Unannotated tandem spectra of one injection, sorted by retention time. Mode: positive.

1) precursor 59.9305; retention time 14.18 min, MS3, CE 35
53.567 (100), 55.888 (91), 52.667 (87)

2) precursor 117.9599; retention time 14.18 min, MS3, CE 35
64.093 (100), 102.866 (90), 104.912 (83)

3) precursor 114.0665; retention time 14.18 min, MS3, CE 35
84.840 (100), 51.494 (93)

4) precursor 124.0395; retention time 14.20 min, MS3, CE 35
124.039 (100), 80.050 (51), 78.034 (32), 96.046 (15), 58.518 (12), 54.092 (10), 75.872 (10)

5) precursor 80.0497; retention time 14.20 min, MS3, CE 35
80.050 (100), 53.039 (17), 73.197 (5), 54.384 (4)

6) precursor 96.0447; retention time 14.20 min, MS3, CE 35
96.045 (100), 78.034 (21)

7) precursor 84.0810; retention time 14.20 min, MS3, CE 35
71.112 (100), 51.810 (96), 61.974 (92), 55.880 (90), 60.966 (88), 62.608 (86), 67.280 (85), 82.009 (85), 68.162 (84), 72.335 (83)

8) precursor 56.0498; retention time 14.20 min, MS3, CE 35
52.254 (100), 50.862 (99)

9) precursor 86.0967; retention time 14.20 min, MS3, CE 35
86.097 (100), 62.198 (42), 61.601 (33)

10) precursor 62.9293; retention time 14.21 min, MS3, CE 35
62.929 (100)

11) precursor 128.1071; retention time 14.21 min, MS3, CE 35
75.379 (100), 107.548 (96), 60.801 (89), 78.604 (89), 124.097 (88), 101.913 (88), 51.397 (85), 96.968 (84), 56.281 (83), 60.808 (83)

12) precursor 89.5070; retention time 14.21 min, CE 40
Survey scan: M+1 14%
72.937 (100), 71.941 (58), 72.081 (36), 55.935 (32)

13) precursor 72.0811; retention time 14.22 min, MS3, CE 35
72.081 (100), 55.055 (41), 57.058 (38), 60.340 (37), 69.452 (25)

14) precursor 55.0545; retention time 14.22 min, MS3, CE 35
50.476 (100), 52.077 (86)

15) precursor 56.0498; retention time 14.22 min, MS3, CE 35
50.196 (100), 52.740 (89), 53.413 (87), 51.024 (87), 53.156 (80), 54.165 (75)

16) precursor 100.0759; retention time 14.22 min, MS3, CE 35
100.076 (100), 56.050 (37)

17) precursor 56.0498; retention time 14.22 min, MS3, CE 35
50.751 (100), 51.320 (97), 52.056 (92), 50.477 (84)

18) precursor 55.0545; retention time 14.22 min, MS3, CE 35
51.839 (100)

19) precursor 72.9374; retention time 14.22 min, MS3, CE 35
64.846 (100), 67.580 (80), 68.095 (79), 66.765 (79), 65.452 (79), 58.907 (78), 66.651 (77), 57.204 (77), 62.527 (76), 71.222 (75)

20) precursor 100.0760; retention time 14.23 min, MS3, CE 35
100.076 (100), 81.208 (41), 56.050 (40), 89.197 (37), 53.191 (37)

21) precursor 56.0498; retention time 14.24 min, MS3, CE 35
53.305 (100), 50.839 (99), 51.912 (92), 51.395 (88), 53.824 (84)

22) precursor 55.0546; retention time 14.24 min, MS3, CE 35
50.113 (100), 52.252 (97), 50.815 (96), 50.740 (89), 50.219 (83)

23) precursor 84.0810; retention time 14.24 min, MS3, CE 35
84.081 (100), 56.050 (53), 55.055 (8), 82.066 (7), 53.187 (4), 56.325 (4), 58.780 (4), 64.763 (4), 70.670 (4)

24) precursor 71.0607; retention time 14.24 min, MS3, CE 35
71.061 (100), 56.037 (43), 55.029 (42), 51.114 (29), 54.200 (28), 51.628 (27), 68.537 (26)

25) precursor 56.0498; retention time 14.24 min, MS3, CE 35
52.440 (100), 53.954 (99), 52.306 (74)

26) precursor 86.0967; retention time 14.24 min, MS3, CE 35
61.779 (100), 55.479 (91), 55.630 (87), 52.747 (83), 52.469 (81), 58.160 (81), 66.897 (80), 50.634 (79), 51.009 (78), 63.058 (74)

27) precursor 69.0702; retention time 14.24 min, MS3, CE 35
67.012 (100), 53.933 (96), 60.390 (93)

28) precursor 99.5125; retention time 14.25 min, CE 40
57.045 (100), 83.948 (58)

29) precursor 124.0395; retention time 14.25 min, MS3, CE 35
124.040 (100), 80.049 (55), 78.034 (39), 83.061 (12), 102.369 (11), 78.025 (9)

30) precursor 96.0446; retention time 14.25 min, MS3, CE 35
96.045 (100), 78.034 (26), 68.051 (14)

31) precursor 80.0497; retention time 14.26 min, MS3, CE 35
80.050 (100), 53.040 (18)

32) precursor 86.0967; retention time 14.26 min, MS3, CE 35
65.141 (100), 61.353 (79)

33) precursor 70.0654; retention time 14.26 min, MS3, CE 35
70.066 (100), 52.596 (8)

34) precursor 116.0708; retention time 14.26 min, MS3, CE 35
59.955 (100), 57.451 (87)

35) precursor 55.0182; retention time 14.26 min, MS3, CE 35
52.719 (100)

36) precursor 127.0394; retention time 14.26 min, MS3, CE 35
127.040 (100), 111.288 (30), 88.490 (28)

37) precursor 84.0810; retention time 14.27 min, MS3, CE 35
84.081 (100), 56.050 (60), 55.054 (9), 82.065 (6), 80.733 (5)

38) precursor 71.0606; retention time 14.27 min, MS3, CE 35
71.061 (100), 55.029 (65), 56.037 (53)

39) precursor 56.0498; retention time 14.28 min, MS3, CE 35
53.925 (100), 52.020 (97)

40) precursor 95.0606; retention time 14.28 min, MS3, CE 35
95.061 (100), 68.050 (21), 54.034 (17), 54.794 (16), 55.394 (15), 80.078 (13)

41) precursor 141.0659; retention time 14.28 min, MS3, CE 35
55.681 (100), 104.894 (94), 101.718 (83), 69.476 (83)

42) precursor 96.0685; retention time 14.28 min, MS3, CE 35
54.034 (100), 68.050 (99), 96.069 (96), 50.157 (74), 69.006 (70)

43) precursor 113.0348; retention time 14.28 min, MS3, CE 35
76.884 (100), 89.772 (97), 51.064 (97), 54.804 (97), 70.679 (96), 55.249 (96), 64.954 (94), 62.462 (92), 79.134 (91), 60.381 (90)

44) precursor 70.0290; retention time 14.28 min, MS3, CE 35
66.963 (100), 62.305 (99), 52.065 (96), 50.201 (93), 53.442 (91), 51.568 (88), 58.114 (86), 63.131 (86), 52.369 (84), 53.006 (75)

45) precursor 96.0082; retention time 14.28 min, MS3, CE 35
61.811 (100), 50.181 (100), 66.688 (93)

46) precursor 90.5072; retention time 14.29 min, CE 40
57.935 (100), 72.081 (39), 56.965 (9), 78.102 (8)

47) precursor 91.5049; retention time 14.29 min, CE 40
59.930 (100), 75.447 (26), 53.294 (26)

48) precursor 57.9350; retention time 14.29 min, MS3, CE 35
55.384 (100), 53.544 (93), 56.293 (93), 54.688 (82), 56.418 (78)

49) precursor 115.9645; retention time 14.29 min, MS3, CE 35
86.064 (100), 53.568 (100), 76.317 (98), 78.184 (98), 86.761 (93), 85.317 (93), 50.118 (90), 106.567 (89), 69.948 (88), 106.358 (87)

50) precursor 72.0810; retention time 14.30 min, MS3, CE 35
59.691 (100), 56.541 (98), 50.044 (92), 53.125 (90), 54.577 (89), 50.466 (84), 68.605 (82), 54.538 (81), 58.055 (79), 62.287 (78)

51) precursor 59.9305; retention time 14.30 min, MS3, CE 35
53.826 (100), 50.177 (84), 58.027 (83), 51.116 (70), 52.934 (70), 54.554 (69), 56.247 (66), 50.970 (65), 50.285 (62)

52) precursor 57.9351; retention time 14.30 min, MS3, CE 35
57.935 (100), 58.005 (41)

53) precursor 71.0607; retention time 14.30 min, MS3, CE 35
71.061 (100), 63.442 (35)

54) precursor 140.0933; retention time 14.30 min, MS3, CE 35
128.578 (100), 77.164 (99), 92.350 (96), 119.073 (94), 86.295 (89), 71.198 (88)

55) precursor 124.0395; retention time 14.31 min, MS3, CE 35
124.040 (100), 80.049 (43), 78.034 (30), 54.294 (11), 96.045 (11), 63.620 (8)

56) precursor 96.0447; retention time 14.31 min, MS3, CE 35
96.045 (100), 78.035 (27), 61.016 (10)

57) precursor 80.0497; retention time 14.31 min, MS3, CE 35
80.050 (100), 53.039 (15), 74.555 (4)

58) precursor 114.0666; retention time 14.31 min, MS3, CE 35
85.292 (100), 58.511 (99), 62.265 (94), 82.585 (94), 51.742 (93), 66.141 (91), 72.438 (88), 79.442 (88), 68.353 (88), 65.292 (86)

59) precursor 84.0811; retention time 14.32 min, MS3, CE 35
63.204 (100), 57.277 (99), 57.038 (98), 66.255 (96), 77.397 (91), 77.910 (89), 56.050 (89), 77.049 (88), 67.127 (85), 80.808 (83)

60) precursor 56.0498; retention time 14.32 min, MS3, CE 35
53.881 (100)

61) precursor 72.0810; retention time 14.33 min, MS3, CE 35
72.081 (100), 57.058 (57), 55.054 (39), 50.558 (24), 53.453 (20)

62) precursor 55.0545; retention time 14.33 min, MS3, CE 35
51.954 (100), 53.259 (81), 52.979 (79), 52.137 (73)

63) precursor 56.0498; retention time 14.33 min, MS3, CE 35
51.712 (100), 53.799 (99), 50.828 (96), 50.254 (91), 51.104 (91)

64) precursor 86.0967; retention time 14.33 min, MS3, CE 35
86.097 (100), 79.006 (47)

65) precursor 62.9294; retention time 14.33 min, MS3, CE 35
62.930 (100)

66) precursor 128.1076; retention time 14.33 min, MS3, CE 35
61.362 (100), 99.131 (93), 80.985 (92), 84.582 (91)

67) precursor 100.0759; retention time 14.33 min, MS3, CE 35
100.076 (100), 56.050 (36)

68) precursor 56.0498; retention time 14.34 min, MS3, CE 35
56.049 (100), 51.453 (56)

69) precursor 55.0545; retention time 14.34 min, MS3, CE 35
52.475 (100), 52.305 (92), 52.518 (92), 50.264 (85)

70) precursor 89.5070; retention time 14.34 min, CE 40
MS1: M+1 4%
72.937 (100), 72.081 (73), 71.940 (37), 67.960 (23)

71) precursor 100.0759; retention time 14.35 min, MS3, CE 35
100.076 (100), 56.049 (28), 81.074 (23)

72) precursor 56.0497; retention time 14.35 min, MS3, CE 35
50.040 (100)

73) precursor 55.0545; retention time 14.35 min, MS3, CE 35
53.033 (100), 50.788 (84)

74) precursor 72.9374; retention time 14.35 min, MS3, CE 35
69.567 (100), 59.993 (95), 67.990 (91), 60.254 (91), 50.204 (89), 51.680 (81), 50.893 (80), 61.256 (80), 53.418 (79), 60.230 (78)

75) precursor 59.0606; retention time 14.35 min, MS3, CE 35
50.913 (100)

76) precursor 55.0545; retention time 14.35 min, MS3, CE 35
52.532 (100), 52.781 (89), 52.425 (84), 52.696 (83), 50.833 (68), 52.213 (68)

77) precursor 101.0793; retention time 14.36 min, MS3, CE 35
91.705 (100), 77.427 (82), 98.586 (77), 66.137 (75), 87.112 (74), 56.427 (72), 61.570 (71), 62.521 (70), 88.589 (69), 76.172 (68)

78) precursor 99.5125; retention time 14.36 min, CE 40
57.045 (100), 76.727 (96), 91.422 (78), 87.836 (75)

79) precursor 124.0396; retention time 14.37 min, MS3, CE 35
124.040 (100), 80.050 (48), 78.034 (31), 83.061 (14), 83.001 (12)

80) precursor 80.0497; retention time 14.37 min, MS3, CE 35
80.050 (100), 53.039 (14), 60.818 (5), 68.753 (4)

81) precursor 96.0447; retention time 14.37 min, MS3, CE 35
96.045 (100), 78.034 (27), 68.050 (13), 66.192 (10), 89.591 (9), 89.896 (9), 50.157 (9), 60.405 (8)

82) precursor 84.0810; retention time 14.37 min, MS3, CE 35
84.081 (100), 56.050 (56), 55.054 (8)

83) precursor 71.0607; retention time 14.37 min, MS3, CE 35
71.061 (100), 55.029 (65), 56.361 (31), 53.934 (29)

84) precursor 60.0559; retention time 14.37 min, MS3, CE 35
57.897 (100), 51.354 (92), 51.645 (92), 52.634 (79), 57.972 (77), 56.676 (77), 57.721 (73), 55.977 (71)

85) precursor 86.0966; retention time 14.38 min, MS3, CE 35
64.027 (100), 62.931 (93)

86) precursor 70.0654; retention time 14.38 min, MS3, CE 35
70.065 (100), 68.051 (9), 65.372 (8)

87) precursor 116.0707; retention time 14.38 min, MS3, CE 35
55.166 (100), 72.410 (88)

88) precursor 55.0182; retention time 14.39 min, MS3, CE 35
52.711 (100), 53.063 (98), 52.630 (97), 50.730 (97), 53.500 (95), 50.422 (94)

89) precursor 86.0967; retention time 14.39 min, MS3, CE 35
81.206 (100), 62.179 (97), 84.009 (96), 73.535 (94), 76.940 (92), 76.148 (91), 55.467 (89), 57.478 (85), 78.943 (85), 57.230 (85)

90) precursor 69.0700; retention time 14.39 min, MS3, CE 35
63.010 (100), 56.384 (87), 52.749 (86), 63.419 (86), 53.546 (84), 51.574 (83), 54.135 (82), 50.717 (79), 61.533 (78), 59.892 (77)

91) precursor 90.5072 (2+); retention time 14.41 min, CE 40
57.935 (100), 115.965 (65), 116.972 (52), 72.081 (44), 133.975 (30), 178.279 (20), 97.010 (19), 56.965 (14), 139.989 (12), 144.861 (11)

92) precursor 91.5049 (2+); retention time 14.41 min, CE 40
59.930 (100), 117.959 (65), 178.274 (53), 89.002 (27), 103.273 (26), 178.290 (26), 57.935 (26), 100.239 (25), 109.620 (25), 166.093 (25)

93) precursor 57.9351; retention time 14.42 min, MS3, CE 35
51.819 (100), 57.935 (93), 52.931 (84), 56.222 (76), 54.279 (71)

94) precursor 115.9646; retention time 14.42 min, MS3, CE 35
74.938 (100), 52.325 (47)

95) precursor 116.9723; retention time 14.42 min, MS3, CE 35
57.935 (100), 108.210 (46), 60.276 (39), 97.855 (39), 103.752 (37), 61.698 (36), 93.444 (36), 82.357 (35), 105.216 (35), 73.650 (35)

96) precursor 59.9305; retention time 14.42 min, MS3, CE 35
58.016 (100), 57.932 (90), 53.184 (90), 52.859 (84), 51.462 (83), 53.285 (80), 57.064 (75), 56.552 (73), 53.573 (72), 58.111 (68)

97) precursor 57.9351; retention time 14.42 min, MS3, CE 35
57.935 (100), 53.024 (33)

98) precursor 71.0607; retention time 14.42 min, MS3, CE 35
71.061 (100), 65.061 (47), 64.459 (42), 52.812 (41), 55.029 (38), 53.531 (38), 63.347 (38), 59.750 (36), 65.244 (35), 57.132 (34)

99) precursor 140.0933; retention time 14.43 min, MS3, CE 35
110.813 (100), 58.707 (89), 78.203 (87), 101.427 (85), 108.636 (83)

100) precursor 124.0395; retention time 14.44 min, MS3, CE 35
124.040 (100), 80.049 (61), 78.034 (25), 96.045 (16), 64.403 (11)

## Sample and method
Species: Homo sapiens
Instrument: Thermo Fusion Tribrid Orbitrap
This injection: material: feces; extract: 80% methanol with 0.1% formic acid; chromatography: Reversed phase; BEH C18 column (2.1 × 100 mm, 1.7 µm particle size; ); treatment: defined diet
Dataset: Global profiling for human feces
